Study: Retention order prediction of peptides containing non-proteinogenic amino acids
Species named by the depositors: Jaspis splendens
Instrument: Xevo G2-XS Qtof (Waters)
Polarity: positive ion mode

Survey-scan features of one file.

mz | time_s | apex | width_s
146.936 | 806 | 7.0e2 | 4
163.940 | 806 | 9.5e2 | 2
135.951 | 807 | 1.0e3 | 1
146.938 | 807 | 7.8e2 | 2
158.961 | 808 | 1.7e3 | 8
186.956 | 810 | 1.2e3 | 4
186.958 | 812 | 8.8e2 | 1
159.968 | 813 | 6.8e2 | 2
141.958 | 814 | 6.5e3 | 64
186.955 | 815 | 9.5e2 | 4
113.964 | 815 | 9.1e2 | 5
135.946 | 815 | 9.0e2 | 2
97.969 | 815 | 2.3e3 | 13
158.965 | 816 | 8.6e2 | 2
163.939 | 816 | 7.1e2 | 1
113.963 | 820 | 7.8e2 | 4
100.931 | 820 | 9.8e2 | 4
135.947 | 820 | 6.8e2 | 1
186.955 | 821 | 7.3e2 | 3
146.941 | 823 | 7.2e2 | 2
158.960 | 823 | 6.9e2 | 1
186.956 | 824 | 8.1e2 | 1
146.936 | 825 | 9.4e2 | 2
113.963 | 825 | 8.6e2 | 8
97.973 | 825 | 1.4e3 | 2
146.938 | 826 | 1.0e3 | 1
146.936 | 827 | 9.0e2 | 2
158.960 | 828 | 9.2e2 | 4
100.932 | 828 | 1.1e3 | 4
118.942 | 829 | 2.3e3 | 34
97.974 | 829 | 7.2e2 | 1
145.926 | 832 | 1.1e3 | 1
146.939 | 835 | 9.7e2 | 1
158.961 | 835 | 6.4e2 | 2
146.935 | 835 | 6.5e2 | 2
146.938 | 837 | 7.2e2 | 1
158.963 | 837 | 6.7e2 | 1
146.935 | 838 | 6.9e2 | 2
158.961 | 838 | 6.7e2 | 1
158.962 | 840 | 6.2e2 | 1
163.940 | 842 | 7.2e2 | 3
135.944 | 845 | 6.5e2 | 2
97.973 | 845 | 9.2e2 | 0
158.962 | 845 | 8.9e2 | 2
158.959 | 846 | 7.0e2 | 1
186.960 | 847 | 7.1e2 | 1
118.948 | 847 | 6.3e2 | 1
186.956 | 850 | 7.2e2 | 5
135.945 | 853 | 8.3e2 | 10
186.956 | 853 | 8.6e2 | 6
158.961 | 856 | 1.1e3 | 10
96.960 | 858 | 6.2e2 | 2
117.934 | 858 | 1.3e3 | 22
135.945 | 859 | 8.3e2 | 1
186.955 | 859 | 8.5e2 | 2
158.964 | 860 | 9.1e2 | 1
163.941 | 861 | 7.1e2 | 4
117.939 | 862 | 7.4e2 | 1
135.946 | 862 | 7.3e2 | 1
163.940 | 864 | 7.3e2 | 2
135.945 | 865 | 9.2e2 | 3
118.942 | 866 | 7.8e2 | 6
117.931 | 868 | 6.7e2 | 1
97.966 | 869 | 6.9e2 | 1
96.961 | 870 | 6.2e2 | 4
158.961 | 871 | 1.4e3 | 15
221.085 | 871 | 8.2e2 | 4
186.956 | 871 | 8.6e2 | 9
221.085 | 872 | 9.1e2 | 3
135.945 | 873 | 6.3e2 | 7
97.971 | 874 | 6.7e2 | 1
158.958 | 876 | 6.8e2 | 1
186.957 | 877 | 6.8e2 | 1
186.955 | 878 | 1.0e3 | 2
135.942 | 879 | 7.4e2 | 1
221.084 | 879 | 6.3e2 | 1
221.086 | 882 | 6.4e2 | 1
97.969 | 882 | 8.1e2 | 5
221.084 | 882 | 7.5e2 | 5
141.967 | 882 | 7.6e2 | 1
135.945 | 885 | 7.8e2 | 8
145.931 | 885 | 1.9e3 | 1
221.084 | 886 | 7.5e2 | 1
186.956 | 886 | 8.4e2 | 3
96.962 | 887 | 6.7e2 | 3
158.969 | 888 | 6.8e2 | 1
130.967 | 888 | 6.6e2 | 1
221.085 | 889 | 9.0e2 | 2
221.089 | 890 | 6.4e2 | 1
97.969 | 891 | 1.0e3 | 1
186.955 | 892 | 6.9e2 | 3
221.086 | 892 | 7.5e2 | 1
96.962 | 893 | 6.4e2 | 1
221.083 | 893 | 6.9e2 | 3
186.960 | 894 | 1.0e3 | 1
221.084 | 898 | 8.6e2 | 2
118.944 | 898 | 6.5e2 | 1
221.085 | 899 | 6.6e2 | 1
